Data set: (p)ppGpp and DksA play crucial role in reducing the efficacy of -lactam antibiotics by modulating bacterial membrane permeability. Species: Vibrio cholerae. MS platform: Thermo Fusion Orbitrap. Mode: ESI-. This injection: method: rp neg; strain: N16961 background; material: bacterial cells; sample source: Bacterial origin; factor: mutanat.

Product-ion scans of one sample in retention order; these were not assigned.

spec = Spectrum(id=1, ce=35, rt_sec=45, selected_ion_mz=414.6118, mz=[101.1380,115.9851,118.9378,183.1178,204.2602,296.8575], abundance=[963,851,763,844,999,859])

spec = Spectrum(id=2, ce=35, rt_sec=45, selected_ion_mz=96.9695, mz=[78.9588,79.9571,90.9718], abundance=[999,728,54])

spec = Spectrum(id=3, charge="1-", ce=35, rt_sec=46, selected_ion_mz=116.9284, mz=[73.0292,99.9255,116.9282], abundance=[50,999,743])

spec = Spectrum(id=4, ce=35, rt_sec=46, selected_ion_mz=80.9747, mz=[53.3610,53.9952,55.5426,55.5971,61.4999,61.5017,73.4922,78.1913], abundance=[934,880,817,802,839,817,895,999])

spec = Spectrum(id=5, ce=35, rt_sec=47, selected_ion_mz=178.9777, mz=[87.0175,90.9978,116.8433,134.9878,150.0350,178.9772], abundance=[64,999,67,893,68,134])

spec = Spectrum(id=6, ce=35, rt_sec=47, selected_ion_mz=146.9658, mz=[61.9881], abundance=[999])

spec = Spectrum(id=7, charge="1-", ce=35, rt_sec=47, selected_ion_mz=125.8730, mz=[56.7428,62.6439,74.5445,78.0939,78.3950,80.7004,90.7975,96.8969,97.5882,112.5480], abundance=[999,848,768,853,847,885,815,777,790,812])

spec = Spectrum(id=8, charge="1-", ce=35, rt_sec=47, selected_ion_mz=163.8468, mz=[56.1546,58.5714,61.8046,61.9880,63.1903,63.8113,69.3199,74.4545,75.5149,85.7642,87.4549,104.9771,119.9072,149.2764,151.3212], abundance=[234,254,272,293,236,252,242,217,232,232,293,244,999,243,268])

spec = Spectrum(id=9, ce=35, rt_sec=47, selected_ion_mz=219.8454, mz=[56.0236,74.0769,79.1005,129.8669,149.9896,149.9958,150.0027,219.8447], abundance=[249,260,257,999,260,310,351,334])

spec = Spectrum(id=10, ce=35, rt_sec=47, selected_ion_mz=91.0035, mz=[61.9094,62.5447,65.3286,71.4722,73.2175], abundance=[999,932,846,739,882])

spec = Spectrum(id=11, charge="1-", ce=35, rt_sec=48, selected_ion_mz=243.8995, mz=[61.9881,197.9064,243.8990], abundance=[999,179,49])

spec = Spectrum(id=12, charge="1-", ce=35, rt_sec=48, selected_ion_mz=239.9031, mz=[61.9420,114.1560,117.9395,125.9126,145.9935], abundance=[886,873,944,826,999])

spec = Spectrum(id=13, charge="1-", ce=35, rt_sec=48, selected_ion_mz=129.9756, mz=[61.9881], abundance=[999])

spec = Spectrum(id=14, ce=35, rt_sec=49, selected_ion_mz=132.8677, mz=[68.5953,72.6685,74.8446,75.7692,87.4240,87.5890,92.1968,95.2052,104.6960,132.8675], abundance=[183,189,168,187,199,213,184,191,197,999])

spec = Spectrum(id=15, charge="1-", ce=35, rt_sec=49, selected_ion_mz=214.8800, mz=[61.9881,110.8598,112.9790,113.9612,122.8939,125.8730,131.1571,149.9838,149.9902,150.0032,150.0096,150.0161,158.8351,168.8870,175.1686,186.8976], abundance=[425,70,75,63,999,102,63,94,125,68,91,62,62,80,61,383])

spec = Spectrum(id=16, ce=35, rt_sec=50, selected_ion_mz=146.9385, mz=[61.9881], abundance=[999])

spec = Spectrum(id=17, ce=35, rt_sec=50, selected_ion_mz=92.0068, mz=[51.5007,65.0137,66.7390,77.3503,80.5306,86.2144], abundance=[847,970,999,830,863,767])

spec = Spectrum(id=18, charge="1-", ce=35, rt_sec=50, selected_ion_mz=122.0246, mz=[57.9176,77.9828,81.8888,94.0294,122.0244], abundance=[548,584,690,999,736])

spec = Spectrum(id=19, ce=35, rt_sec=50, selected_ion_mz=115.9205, mz=[50.0696,76.9886,88.0950,99.9254], abundance=[501,395,378,999])

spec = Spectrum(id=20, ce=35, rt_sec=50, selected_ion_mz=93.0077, mz=[59.8451,66.8255], abundance=[999,776])

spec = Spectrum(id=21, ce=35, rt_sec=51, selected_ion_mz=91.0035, mz=[52.6203,59.7393,62.8826,68.9324,75.0889,77.7662], abundance=[750,853,999,856,944,746])

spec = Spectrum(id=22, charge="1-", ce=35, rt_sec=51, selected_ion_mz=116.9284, mz=[73.0291,99.9255,116.9282], abundance=[45,999,715])

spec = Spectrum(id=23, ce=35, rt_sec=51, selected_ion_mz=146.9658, mz=[61.9881], abundance=[999])

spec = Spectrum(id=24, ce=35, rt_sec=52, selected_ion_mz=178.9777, mz=[90.9978,94.8592,94.9926,129.8250,134.9877,144.8360,158.0571], abundance=[999,74,86,75,967,69,69])

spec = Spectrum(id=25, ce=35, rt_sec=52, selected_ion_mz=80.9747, mz=[54.9945,60.0864,62.9414,64.9347], abundance=[932,887,861,999])

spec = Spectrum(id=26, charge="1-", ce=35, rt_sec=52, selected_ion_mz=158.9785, mz=[60.9349,68.9954,102.9883,130.9832,150.1780], abundance=[235,273,999,638,212])

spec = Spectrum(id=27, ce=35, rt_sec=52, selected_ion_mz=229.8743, mz=[61.9879,99.0612,100.9332,118.9893], abundance=[548,353,999,343])

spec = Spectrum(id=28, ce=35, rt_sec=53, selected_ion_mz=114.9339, mz=[52.1881,60.4408,70.7577,72.6714,77.3033,77.5862,78.4769,97.9311,114.9336], abundance=[212,238,216,205,230,205,213,999,857])

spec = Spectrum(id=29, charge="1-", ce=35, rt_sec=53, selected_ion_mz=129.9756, mz=[61.9881], abundance=[999])

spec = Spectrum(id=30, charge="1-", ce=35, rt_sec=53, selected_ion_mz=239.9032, mz=[90.0218,167.9180,198.0858,214.1604,219.7782], abundance=[919,999,797,954,891])

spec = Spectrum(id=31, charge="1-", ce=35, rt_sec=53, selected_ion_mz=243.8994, mz=[61.9881,197.9063,243.8990], abundance=[999,146,40])

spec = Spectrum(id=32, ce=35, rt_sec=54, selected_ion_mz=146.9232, mz=[61.9881], abundance=[999])

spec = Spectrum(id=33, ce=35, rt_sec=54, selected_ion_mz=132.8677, mz=[51.2310,59.4736,63.6390,67.4962,72.8531,90.9797,91.6101,117.3677,132.8673], abundance=[204,212,250,250,208,221,271,202,999])

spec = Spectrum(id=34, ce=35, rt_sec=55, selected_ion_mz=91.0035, mz=[59.7994,64.0079,69.9297,82.0093,83.3675], abundance=[999,970,853,899,897])

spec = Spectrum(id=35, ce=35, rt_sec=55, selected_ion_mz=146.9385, mz=[61.9881], abundance=[999])

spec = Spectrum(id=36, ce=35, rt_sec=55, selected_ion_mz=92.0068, mz=[59.0646,60.2207,83.7443], abundance=[960,999,932])

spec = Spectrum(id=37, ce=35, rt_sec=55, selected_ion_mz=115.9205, mz=[97.9309,99.9253,115.9203], abundance=[407,999,485])

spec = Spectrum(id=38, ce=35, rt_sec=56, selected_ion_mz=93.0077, mz=[69.0398,84.9685,89.6863], abundance=[916,999,892])

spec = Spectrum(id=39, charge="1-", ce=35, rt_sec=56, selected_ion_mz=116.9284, mz=[73.0291,99.9255,116.9283], abundance=[41,999,686])

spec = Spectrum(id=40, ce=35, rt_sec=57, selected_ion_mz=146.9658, mz=[61.9881], abundance=[999])

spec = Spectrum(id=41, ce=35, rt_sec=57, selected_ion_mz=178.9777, mz=[90.9978,94.9924,113.9875,134.9876,151.1785,157.9066,176.0884,178.9773], abundance=[962,94,71,999,72,62,65,119])

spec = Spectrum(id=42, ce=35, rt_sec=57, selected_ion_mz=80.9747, mz=[52.6536,58.1870,59.7397,60.4823], abundance=[999,814,837,839])

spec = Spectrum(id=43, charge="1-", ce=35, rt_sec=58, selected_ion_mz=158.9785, mz=[63.0825,64.8999,68.9952,80.9054,102.9884,106.1253,130.9832,132.9659], abundance=[177,258,196,168,999,170,769,154])

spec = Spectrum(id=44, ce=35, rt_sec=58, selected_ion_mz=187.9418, mz=[52.0328,55.0235,61.9881,74.9005,88.8851,125.8725,141.8678,149.9818,149.9888,150.0023,159.8782], abundance=[71,76,474,71,86,178,999,98,84,81,320])

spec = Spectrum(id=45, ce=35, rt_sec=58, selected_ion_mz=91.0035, mz=[50.6113,54.4858], abundance=[999,825])

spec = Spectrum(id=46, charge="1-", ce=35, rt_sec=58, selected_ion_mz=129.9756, mz=[61.9881], abundance=[999])

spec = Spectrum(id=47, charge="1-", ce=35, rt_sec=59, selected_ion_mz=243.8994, mz=[61.9881,101.0624,122.1443,197.9063,243.8984], abundance=[999,30,34,179,55])

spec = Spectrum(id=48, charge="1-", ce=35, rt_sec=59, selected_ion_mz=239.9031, mz=[50.5630,57.3969,75.2871,83.6563,93.7299,94.0643,97.6119,114.6197,159.5366,167.9168,221.7426], abundance=[623,725,779,717,865,763,786,736,838,999,820])

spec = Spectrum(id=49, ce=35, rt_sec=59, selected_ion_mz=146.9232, mz=[61.9881], abundance=[999])

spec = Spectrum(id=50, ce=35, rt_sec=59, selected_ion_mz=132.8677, mz=[53.0633,55.6853,63.2902,63.8683,70.7425,71.5541,84.2544,84.5831,115.9202,132.8675], abundance=[238,213,288,211,216,237,253,226,230,999])

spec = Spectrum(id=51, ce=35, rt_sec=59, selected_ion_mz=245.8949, mz=[50.9816,61.9881,62.9370,142.0980,199.9017,222.0680,227.0463,233.1067], abundance=[64,999,75,74,130,77,75,77])

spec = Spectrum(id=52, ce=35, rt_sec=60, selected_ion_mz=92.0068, mz=[61.9179,73.5941,90.4617], abundance=[821,974,999])

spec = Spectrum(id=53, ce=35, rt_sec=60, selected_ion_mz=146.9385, mz=[61.9881], abundance=[999])

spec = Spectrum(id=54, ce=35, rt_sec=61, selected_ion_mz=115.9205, mz=[58.9222,71.0131,74.0244,87.0374,99.9254,115.9204], abundance=[316,336,361,277,999,545])

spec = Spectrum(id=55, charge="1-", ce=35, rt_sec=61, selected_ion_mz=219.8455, mz=[52.9210,78.0126,79.0125,83.0743,92.0900,114.8558,125.8964,129.8668,149.9598,206.0401], abundance=[361,327,306,358,331,306,413,999,344,352])

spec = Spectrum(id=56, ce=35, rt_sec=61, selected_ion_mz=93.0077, mz=[57.9723,62.4104,65.0181,73.7203,74.4727,81.9296,85.8078], abundance=[732,725,857,661,782,999,668])

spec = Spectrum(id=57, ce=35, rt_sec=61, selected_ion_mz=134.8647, mz=[73.9482,89.0239,106.9516,106.9743,113.1107,134.8648], abundance=[193,999,275,220,210,887])

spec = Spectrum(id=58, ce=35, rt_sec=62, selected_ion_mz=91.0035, mz=[50.0725,54.9037,62.5605,62.9033,68.3289,76.4552,79.1596,88.8085], abundance=[836,776,739,720,797,768,999,692])

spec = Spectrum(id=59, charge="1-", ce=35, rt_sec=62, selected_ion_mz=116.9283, mz=[73.0290,99.9255,116.9282], abundance=[35,999,795])

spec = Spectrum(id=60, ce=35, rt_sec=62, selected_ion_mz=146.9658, mz=[61.9881], abundance=[999])

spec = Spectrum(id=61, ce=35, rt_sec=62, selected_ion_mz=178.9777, mz=[90.9979,94.9925,124.9890,134.9876,138.8329], abundance=[899,78,69,999,69])

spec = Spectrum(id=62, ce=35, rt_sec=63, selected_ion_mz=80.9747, mz=[69.4999,77.7118], abundance=[830,999])

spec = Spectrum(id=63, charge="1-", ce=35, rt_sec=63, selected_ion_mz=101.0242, mz=[67.7016,73.1769], abundance=[999,995])
